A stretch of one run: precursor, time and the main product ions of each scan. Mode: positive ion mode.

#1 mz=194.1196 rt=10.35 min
strong (>30%): 194.117
medium (5-30%): 83.062 107.091 135.044 160.077 174.909 188.957 190.978

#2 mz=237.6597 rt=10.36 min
strong (>30%): 217.148 226.153
medium (5-30%): 109.089 131.006 135.075 149.010 156.889 166.993 167.020 169.067 174.897 178.104 178.166 178.878 203.875 203.936 207.984 213.925 228.757 229.935 231.936

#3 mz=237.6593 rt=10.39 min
strong (>30%): 131.002 149.012 226.149
medium (5-30%): 85.097 99.115 125.124 165.124 167.020 172.025 183.910 190.046 195.103 199.138 201.096 208.136 217.147 217.261 226.250 228.876

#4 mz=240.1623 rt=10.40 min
strong (>30%): 131.002 149.011 217.147 226.149
medium (5-30%): 85.101 95.084 109.098 131.050 154.181 167.024 170.967 172.030 188.033 199.128 208.142 217.820 219.891 222.042 226.106 238.156
weak (<5%): 81.071 97.101 109.065 112.994 117.996 125.131 130.981 137.009 153.006 175.066 212.082 216.934 217.051 217.210 218.147 227.153

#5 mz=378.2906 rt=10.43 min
strong (>30%): 378.290
medium (5-30%): 223.052 267.268 341.236 341.307 359.247 359.315
weak (<5%): 81.071 85.097 95.084 109.099 112.028 121.030 130.999 149.012 167.025 167.062 203.036 245.163 245.867 249.250 250.260 250.850 260.102 285.278 293.141 300.691 342.231 342.301 343.772 355.134 360.248 360.321 361.323 363.245 368.099

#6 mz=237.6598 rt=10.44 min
strong (>30%): 217.147 226.154
medium (5-30%): 74.938 95.085 102.027 131.002 149.013 167.017 168.029 168.970 174.988 178.109 180.091 185.936 195.042 205.143 211.026 223.245 226.109 228.984 233.943
weak (<5%): 197.909 208.136

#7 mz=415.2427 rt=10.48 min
strong (>30%): 335.191 406.237 406.742
medium (5-30%): 81.070 121.099 135.115 140.987 150.092 168.022 171.998 208.878 231.205 232.077 244.107 257.254 278.897 291.113 295.685 317.172 325.210 333.175 336.201 355.289 373.206 376.095 392.212 404.723 405.279 406.200 407.185 407.234 408.182 408.246 412.786 413.269 413.342

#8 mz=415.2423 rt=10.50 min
strong (>30%): 335.191 406.237 406.744
medium (5-30%): 133.106 138.104 140.987 145.097 149.014 149.088 152.981 156.035 158.186 167.976 177.012 178.116 188.153 191.019 231.212 249.091 252.073 259.201 302.149 315.166 325.203 332.168 333.168 336.193 337.197 351.182 357.171 383.904 391.717 392.188 399.305 407.244 415.246

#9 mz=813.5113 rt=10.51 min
strong (>30%): 813.517
medium (5-30%): 519.298 535.282 536.294 799.473
weak (<5%): 145.006 181.047 189.042 211.869 241.210 259.073 259.209 264.974 270.990 301.081 312.247 336.245 338.274 364.739 383.165 422.812 463.677 508.464 549.052 549.487 550.488 558.474 582.162 591.309 610.499 612.487 643.102 712.351 722.605 743.419 811.505

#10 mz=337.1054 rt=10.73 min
strong (>30%): 337.106
medium (5-30%): 109.100 159.017 159.117 177.042 195.036 218.869 248.876 278.109 299.239 303.299 304.900 306.910 314.816
weak (<5%): 292.858 319.290 335.369

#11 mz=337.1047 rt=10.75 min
strong (>30%): 337.104
medium (5-30%): 97.100 140.063 180.031 208.890 237.941 239.020 258.822 274.829 288.866 290.082 290.891 297.092 308.905 309.147 310.852 329.197 329.879 331.917 332.681 332.832 333.861

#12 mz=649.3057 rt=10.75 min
strong (>30%): 575.267 649.300
medium (5-30%): 102.071 256.204 417.188 431.149 431.289 446.216 447.218 463.220 475.208 477.226 501.234 531.239 539.261 547.225 547.260 547.474 555.670 574.502 575.944 576.292 578.282 603.261 605.260 611.431 621.297
weak (<5%): 114.916 181.049 205.128 318.308 388.818 433.205 487.224 531.477 575.472

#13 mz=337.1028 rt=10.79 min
strong (>30%): 337.101
medium (5-30%): 95.074 95.086 133.975 153.058 162.911 170.891 199.063 202.998 210.070 212.194 268.860 277.212 288.914 293.085 307.067 310.846 313.892 319.301 325.147 327.662
weak (<5%): 294.863 294.900 312.876

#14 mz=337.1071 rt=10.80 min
strong (>30%): 337.106
medium (5-30%): 107.969 109.101 128.109 137.127 175.146 252.835 265.887 297.342 302.275 308.169 308.862 311.885 325.815

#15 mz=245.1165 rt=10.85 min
strong (>30%): 94.001 149.022 156.893 188.068 189.056 212.142 221.152 221.906 222.941 238.918 243.131
medium (5-30%): 153.055 187.043 233.902 243.100

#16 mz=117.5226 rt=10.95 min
strong (>30%): 74.937 114.021

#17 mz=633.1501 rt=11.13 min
strong (>30%): 633.149
medium (5-30%): 225.074 356.070 373.100 504.854 630.796
weak (<5%): 87.040 135.114 159.118 169.099 171.114 223.056 223.167 297.079 298.163 299.062 300.074 301.144 302.050 337.106 351.136 355.074 358.070 374.109 377.188 397.896 442.773 446.132 475.225 494.097 531.869 560.695 568.708 592.635 624.940 628.290

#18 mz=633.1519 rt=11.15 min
strong (>30%): 633.153
medium (5-30%): 299.065 356.071 371.103 372.102 373.113
weak (<5%): 135.964 137.062 145.125 161.131 166.095 223.058 224.061 225.038 242.204 243.066 272.964 299.102 338.155 351.117 355.067 357.082 366.784 369.108 374.092 402.242 432.143 437.174 461.194 488.287 488.773 561.669 584.860 597.234 613.456 613.842

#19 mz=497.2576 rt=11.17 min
strong (>30%): 189.006 203.025 279.093 332.158 335.155 335.260 336.154 337.150 494.565
medium (5-30%): 85.028 91.036 97.031 99.047 111.042 132.987 157.105 167.004 169.018 171.062 191.005 198.928 201.084 203.960 205.018 235.104 241.202 243.045 263.014 287.129 291.266 371.152 409.184 410.221 462.295 463.408 495.733

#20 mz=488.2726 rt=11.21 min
strong (>30%): 335.190 488.273
medium (5-30%): 156.038 317.180 318.186 336.192 349.168
weak (<5%): 91.038 99.043 123.119 145.099 152.992 155.037 168.848 187.121 187.151 206.105 207.016 209.116 229.047 229.065 245.185 267.133 277.133 279.225 314.861 319.190 335.155 335.255 339.167 345.003 363.203 365.117 367.175 378.759 467.365

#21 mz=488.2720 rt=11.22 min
strong (>30%): 335.188 488.271
medium (5-30%): 83.085 91.041 121.094 199.027 232.097 236.991 317.178 335.258 336.196 337.209 349.162 349.664 369.676 417.033 464.815
weak (<5%): 98.970 107.087 110.031 110.977 127.032 147.115 151.147 161.032 193.005 200.047 215.118 219.008 237.056 239.022 287.035 309.049 339.189 459.785 469.036

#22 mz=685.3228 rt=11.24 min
strong (>30%): 639.277 685.323
medium (5-30%): 353.285 451.208 509.256 524.276 525.283 551.268 611.287 612.295 640.283 641.325 642.328
weak (<5%): 273.134 409.196 420.209 421.184 422.211 423.222 441.236 479.206 511.232 512.233 521.243 536.264 537.254 538.263 539.243 539.276 552.250 552.277 553.255 581.319 595.298 613.282 640.223

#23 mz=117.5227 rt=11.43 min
strong (>30%): 94.926 108.962

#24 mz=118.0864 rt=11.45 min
strong (>30%): 118.084
medium (5-30%): 76.937 104.020

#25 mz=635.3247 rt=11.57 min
strong (>30%): 635.324
medium (5-30%): 461.235 561.285 563.303
weak (<5%): 404.198 419.188 431.187 433.203 433.240 434.237 445.198 446.210 447.217 448.219 459.211 460.227 462.238 463.235 473.234 474.242 487.244 506.275 517.257 518.271 519.234 520.238 533.254 534.268 535.267 536.283 562.287 564.306 589.281 607.305 608.283 621.323

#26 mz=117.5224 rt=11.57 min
strong (>30%): 85.039 92.946 95.010 97.944

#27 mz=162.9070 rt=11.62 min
strong (>30%): 117.979 162.908
medium (5-30%): 81.068 84.959 89.056 89.116 93.065 107.087 116.965 117.959 119.956 119.974 120.070 120.976 122.069 123.072 123.092 124.084 127.943 134.962 135.011 135.970 135.993 137.110 145.960 146.072 146.965 147.114 151.061

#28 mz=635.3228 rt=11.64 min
strong (>30%): 635.323
medium (5-30%): 80.947 180.103 184.890 217.002 241.884 339.269 339.295 355.230 434.205 461.235 462.302 523.725 524.751 528.661 533.245 535.265 557.039 561.277 589.623 633.498
weak (<5%): 276.197 310.305 312.755 354.338 398.728 418.181 448.199 450.213 462.224 493.006 504.259 534.254 563.311 577.641 595.553

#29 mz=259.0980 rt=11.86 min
strong (>30%): 259.099
medium (5-30%): 189.054 201.053 202.032 205.043 217.052 227.069 229.051 231.072 233.902 243.067
weak (<5%): 90.977 143.093 153.069 173.060 174.070 182.072 193.050 200.056 202.087 203.070 219.067 239.870 242.097 243.998 244.065 244.968 252.869 252.909

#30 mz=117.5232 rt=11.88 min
strong (>30%): 76.931 111.952

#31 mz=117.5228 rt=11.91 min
strong (>30%): 75.934 76.933

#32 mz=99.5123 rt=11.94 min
strong (>30%): 74.936 88.004 88.019 92.998 97.007

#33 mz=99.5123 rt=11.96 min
strong (>30%): 82.065 88.002 97.012 97.988

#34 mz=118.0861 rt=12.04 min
strong (>30%): 118.084
medium (5-30%): 76.932 94.930 94.942
weak (<5%): 104.937

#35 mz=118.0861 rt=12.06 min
strong (>30%): 118.086
medium (5-30%): 101.954

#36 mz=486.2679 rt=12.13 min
strong (>30%): 310.101 311.100 358.145 359.144 486.262
medium (5-30%): 91.040 92.044 127.038 170.999 181.022 198.025 199.014 203.014 205.188 231.057 253.093 310.072 311.266 313.268 318.976 322.034 323.106 324.108 330.121 332.142 335.155 336.141 337.157 338.154 356.158 360.148 368.152 393.179 405.252 484.729 484.766

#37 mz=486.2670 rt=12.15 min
strong (>30%): 358.148 359.141 486.264
medium (5-30%): 94.045 95.086 123.120 127.039 148.979 166.990 169.013 176.988 179.015 188.974 196.095 202.981 214.048 226.039 235.122 250.111 277.125 281.085 310.104 311.097 313.102 313.277 314.114 323.112 324.097 331.117 335.154 336.156 357.147 368.105 411.192 467.705 484.764

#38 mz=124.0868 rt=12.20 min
strong (>30%): 124.087
weak (<5%): 83.060

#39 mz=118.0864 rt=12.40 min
strong (>30%): 118.085
medium (5-30%): 93.958 94.944
weak (<5%): 76.933

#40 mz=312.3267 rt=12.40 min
strong (>30%): 312.329
medium (5-30%): 106.947 117.982 127.051 170.071 174.927 180.023 182.901 184.885 211.112 229.096 244.994 269.126 269.914 271.169 282.812 310.308

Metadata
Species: Citrus sinensis
Acquired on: maXis 4G
Study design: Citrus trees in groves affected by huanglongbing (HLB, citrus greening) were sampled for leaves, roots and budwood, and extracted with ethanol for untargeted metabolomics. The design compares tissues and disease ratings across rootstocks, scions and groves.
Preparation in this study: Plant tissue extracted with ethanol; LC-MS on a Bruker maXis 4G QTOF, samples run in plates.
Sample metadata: health: Survivor; strain: Parson Brown; material: Leaf; genotype: rootstock: Sour Orange; hlb disease rating: 2
Dataset: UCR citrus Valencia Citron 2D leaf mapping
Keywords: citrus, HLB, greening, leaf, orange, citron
